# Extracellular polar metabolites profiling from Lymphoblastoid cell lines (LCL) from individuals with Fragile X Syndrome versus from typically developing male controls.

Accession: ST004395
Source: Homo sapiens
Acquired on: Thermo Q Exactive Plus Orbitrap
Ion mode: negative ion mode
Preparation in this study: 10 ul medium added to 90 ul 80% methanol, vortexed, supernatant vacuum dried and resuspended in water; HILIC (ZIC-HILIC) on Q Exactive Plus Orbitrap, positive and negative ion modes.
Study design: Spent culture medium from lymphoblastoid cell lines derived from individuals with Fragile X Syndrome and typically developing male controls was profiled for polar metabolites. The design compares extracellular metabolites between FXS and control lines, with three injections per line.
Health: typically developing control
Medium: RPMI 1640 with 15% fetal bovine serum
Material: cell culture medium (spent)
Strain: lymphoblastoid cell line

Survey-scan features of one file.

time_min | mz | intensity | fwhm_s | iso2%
7.34 | 244.084 | 7.6e4 | 4 | -
7.34 | 267.100 | 6.8e4 | 10 | -
7.34 | 487.000 | 6.2e4 | 17 | -
7.34 | 264.100 | 5.8e4 | 10 | -
7.34 | 258.099 | 5.6e4 | 7 | -
7.34 | 268.929 | 5.6e4 | 11 | -
7.34 | 449.030 | 5.5e4 | 11 | -
7.34 | 226.109 | 5.3e4 | 4 | -
7.34 | 240.100 | 5.2e4 | 6 | -
7.34 | 257.080 | 5.2e4 | 4 | -
7.34 | 285.111 | 5.0e4 | 4 | -
7.34 | 249.089 | 4.8e4 | 6 | -
7.34 | 268.095 | 4.7e4 | 9 | -
7.34 | 259.095 | 4.7e4 | 7 | -
7.36 | 248.945 | 3.7e5 | 10 | -
7.36 | 253.737 | 3.1e5 | 13 | -
7.36 | 252.739 | 2.7e5 | 7 | -
7.36 | 228.803 | 1.8e5 | 12 | -
7.36 | 157.086 | 1.1e5 | 101 | -
7.36 | 238.801 | 1.0e5 | 10 | -
7.36 | 183.015 | 9.1e4 | 17 | -
7.36 | 343.910 | 9.1e4 | 10 | -
7.36 | 205.052 | 8.6e4 | 19 | -
7.36 | 144.029 | 8.0e4 | 9 | -
7.36 | 257.732 | 6.5e4 | 10 | -
7.36 | 305.937 | 5.3e4 | 9 | -
7.36 | 252.881 | 5.0e4 | 7 | -
7.36 | 262.985 | 4.8e4 | 4 | -
7.36 | 294.691 | 4.8e4 | 4 | -
7.36 | 295.689 | 4.6e4 | 7 | -
7.38 | 336.914 | 4.3e5 | 9 | 81
7.38 | 340.911 | 4.1e5 | 9 | -
7.38 | 211.784 | 3.9e5 | 11 | -
7.38 | 168.017 | 3.8e5 | 13 | -
7.38 | 339.913 | 3.7e5 | 9 | -
7.38 | 341.912 | 2.9e5 | 7 | -
7.38 | 197.022 | 2.8e5 | 14 | -
7.38 | 255.735 | 1.9e5 | 13 | -
7.38 | 166.043 | 1.8e5 | 10 | -
7.38 | 254.736 | 1.8e5 | 7 | -
7.38 | 231.803 | 1.7e5 | 7 | -
7.38 | 178.814 | 1.6e5 | 21 | -
7.38 | 200.056 | 1.4e5 | 19 | -
7.38 | 353.090 | 1.3e5 | 7 | -
7.38 | 250.741 | 1.1e5 | 10 | -
7.38 | 118.898 | 1.0e5 | 27 | -
7.38 | 346.912 | 9.2e4 | 9 | -
7.38 | 300.937 | 9.0e4 | 7 | -
7.38 | 291.092 | 7.9e4 | 11 | -
7.38 | 134.904 | 6.6e4 | 7 | -
7.38 | 324.896 | 6.5e4 | 8 | -
7.38 | 293.010 | 5.8e4 | 9 | -
7.38 | 470.083 | 5.6e4 | 9 | -
7.38 | 303.936 | 5.4e4 | 9 | -
7.38 | 288.993 | 5.4e4 | 13 | -
7.38 | 231.006 | 5.1e4 | 6 | -
7.38 | 150.888 | 5.0e4 | 6 | -
7.38 | 555.155 | 4.8e4 | 11 | -
7.39 | 471.079 | 1.3e5 | 7 | -
7.39 | 306.936 | 7.4e4 | 10 | -
7.39 | 325.897 | 4.7e4 | 10 | -
7.41 | 144.865 | 3.4e5 | 6 | -
7.41 | 212.782 | 2.5e5 | 10 | -
7.41 | 134.900 | 2.5e5 | 9 | -
7.41 | 344.914 | 2.4e5 | 9 | -
7.41 | 225.089 | 2.3e5 | 3 | -
7.41 | 89.013 | 1.7e5 | 7 | -
7.41 | 245.114 | 1.7e5 | 14 | -
7.41 | 251.739 | 1.4e5 | 13 | -
7.41 | 239.105 | 1.3e5 | 7 | -
7.41 | 241.084 | 1.2e5 | 3 | -
7.41 | 227.104 | 9.6e4 | 7 | -
7.41 | 226.073 | 9.4e4 | 7 | -
7.41 | 224.094 | 9.2e4 | 9 | -
7.41 | 164.038 | 8.7e4 | 13 | -
7.41 | 97.057 | 7.8e4 | 7 | -
7.41 | 256.733 | 7.8e4 | 10 | -
7.41 | 227.069 | 7.7e4 | 4 | -
7.41 | 230.068 | 7.7e4 | 4 | -
7.41 | 269.116 | 7.3e4 | 6 | -
7.41 | 326.896 | 7.1e4 | 10 | -
7.41 | 304.935 | 7.1e4 | 7 | -
7.41 | 282.111 | 6.8e4 | 4 | -
7.41 | 156.865 | 6.8e4 | 16 | -
7.41 | 298.687 | 6.3e4 | 10 | -
7.41 | 279.100 | 6.2e4 | 4 | -
7.41 | 266.116 | 5.5e4 | 10 | -
7.41 | 281.116 | 5.3e4 | 7 | -
7.41 | 231.088 | 5.1e4 | 4 | -
7.41 | 241.120 | 5.1e4 | 4 | -
7.41 | 294.111 | 5.0e4 | 4 | -
7.41 | 238.084 | 5.0e4 | 4 | -
7.41 | 222.078 | 4.9e4 | 4 | -
7.41 | 335.138 | 4.9e4 | 3 | -
7.41 | 280.096 | 4.7e4 | 4 | -
7.41 | 364.954 | 1.1e5 | 10 | -
7.41 | 328.897 | 6.7e4 | 10 | -
7.43 | 102.055 | 2.3e5 | 16 | -
7.43 | 160.841 | 1.7e5 | 26 | -
7.43 | 318.010 | 1.6e5 | 7 | -
